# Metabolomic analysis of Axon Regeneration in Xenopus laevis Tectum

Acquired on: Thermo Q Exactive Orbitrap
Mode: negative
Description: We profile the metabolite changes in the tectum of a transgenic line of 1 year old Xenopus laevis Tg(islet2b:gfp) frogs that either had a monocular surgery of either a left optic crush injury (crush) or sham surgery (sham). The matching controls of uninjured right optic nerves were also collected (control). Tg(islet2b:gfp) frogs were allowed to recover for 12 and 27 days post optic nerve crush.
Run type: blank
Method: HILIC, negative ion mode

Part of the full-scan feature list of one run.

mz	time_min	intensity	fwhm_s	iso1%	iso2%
237.8612	13.79	1.3e3	21	-	-
114.9888	13.79	1.3e3	13	-	-
231.9211	13.79	1.2e3	33	-	-
181.8369	13.79	9.9e2	20	-	-
218.8170	13.79	9.4e2	13	-	-
300.8355	13.79	8.9e2	15	-	-
144.9060	13.79	7.5e2	16	-	-
197.7330	13.79	6.8e2	24	-	-
243.7552	13.79	6.8e2	23	-	-
194.0166	13.79	5.5e2	31	-	-
158.8835	13.79	4.8e2	12	-	-
789.5187	13.82	7.7e2	15	-	-
174.8389	13.87	1.0e3	26	-	-
265.1482	13.87	9.8e2	25	-	-
259.9633	13.87	7.5e2	18	-	-
134.8937	13.90	2.3e4	20	-	-
188.8970	13.90	1.3e4	21	-	-
190.8940	13.90	7.8e3	17	-	-
153.8677	13.90	7.6e3	12	-	-
155.8648	13.90	4.7e3	13	-	-
280.0703	13.90	3.7e3	23	-	-
146.9651	13.90	3.1e3	35	-	-
197.0380	13.90	2.8e3	23	-	-
206.0125	13.90	2.3e3	32	-	-
325.1846	13.90	1.9e3	25	-	-
120.9268	13.90	1.4e3	26	-	-
311.1690	13.90	1.4e3	35	-	-
215.1380	13.90	1.4e3	21	-	-
158.9380	13.90	1.2e3	28	-	-
154.8679	13.90	1.1e3	13	-	-
209.8266	13.90	1.1e3	26	-	-
423.2076	13.90	9.7e2	23	-	-
201.0321	13.90	9.5e2	41	-	-
240.0644	13.90	7.8e2	12	-	-
232.0043	13.90	7.5e2	21	-	-
249.0994	13.90	6.6e2	33	-	-
240.0047	13.96	2.0e3	29	-	-
238.0931	13.96	1.1e3	25	-	-
176.8167	13.96	4.9e2	7	-	-
176.8359	13.96	4.6e2	18	-	-
193.8151	13.98	1.9e4	8	-	-
164.8354	13.98	1.3e4	12	-	-
94.9239	13.98	1.0e4	10	-	-
164.8387	13.98	6.0e3	10	-	-
94.9894	13.98	5.5e3	8	-	-
104.9527	13.98	4.8e3	10	-	-
135.8938	13.98	2.4e3	25	-	-
172.0913	13.98	1.8e3	7	-	-
130.9556	13.98	1.7e3	6	-	-
96.9209	13.98	1.5e3	10	-	-
219.8451	13.98	8.4e2	7	-	-
87.7266	13.98	8.1e2	59	-	-
110.9991	13.98	5.6e2	22	-	-
92.9268	14.01	1.5e4	5	-	-
136.8907	14.01	5.4e3	6	-	-
226.9656	14.01	6.4e2	20	-	-
210.8420	14.01	5.7e2	20	-	-
228.9028	14.12	4.2e2	9	-	-
207.8364	14.14	1.3e4	10	-	-
159.8444	14.14	1.2e4	10	-	-
162.8416	14.14	8.1e3	7	-	-
94.9239	14.14	7.0e3	7	-	-
102.9557	14.14	6.7e3	7	-	-
107.9927	14.14	4.5e3	19	-	-
158.8459	14.14	2.0e3	9	-	-
413.6503	14.14	1.6e3	7	-	-
789.5511	14.14	1.0e3	15	-	-
112.9865	14.14	7.8e2	12	-	-
164.8354	14.17	1.5e4	7	-	-
205.8393	14.17	1.4e4	10	-	-
259.8164	14.17	1.4e4	5	-	-
161.8414	14.17	1.2e4	10	-	-
219.8551	14.17	1.0e4	10	-	-
140.9118	14.17	9.4e3	12	-	-
128.9586	14.17	9.4e3	9	-	-
248.9606	14.17	8.0e3	12	-	-
164.8387	14.17	7.6e3	7	-	-
127.0003	14.17	7.4e3	9	-	-
123.9010	14.17	6.6e3	10	-	-
203.7987	14.17	5.7e3	12	-	-
119.9459	14.17	5.6e3	12	-	-
209.8334	14.17	5.3e3	9	-	-
163.8385	14.17	4.9e3	12	-	-
441.6815	14.17	4.0e3	10	-	-
118.9297	14.17	2.8e3	10	-	-
256.8220	14.17	2.8e3	7	-	-
330.9640	14.17	2.8e3	9	-	-
135.8938	14.17	2.7e3	10	-	-
150.8858	14.17	2.6e3	9	-	-
264.9347	14.17	2.6e3	10	-	-
253.8270	14.17	2.4e3	9	-	-
138.8592	14.17	2.2e3	10	-	-
258.8191	14.17	2.1e3	9	-	-
179.8413	14.17	2.0e3	9	-	-
443.6786	14.17	2.0e3	9	-	-
169.8344	14.17	1.9e3	18	-	-
168.8314	14.17	1.8e3	7	-	-
384.9358	14.17	1.7e3	25	-	-
189.9311	14.17	1.6e3	25	-	-
172.0827	14.17	1.5e3	25	-	-
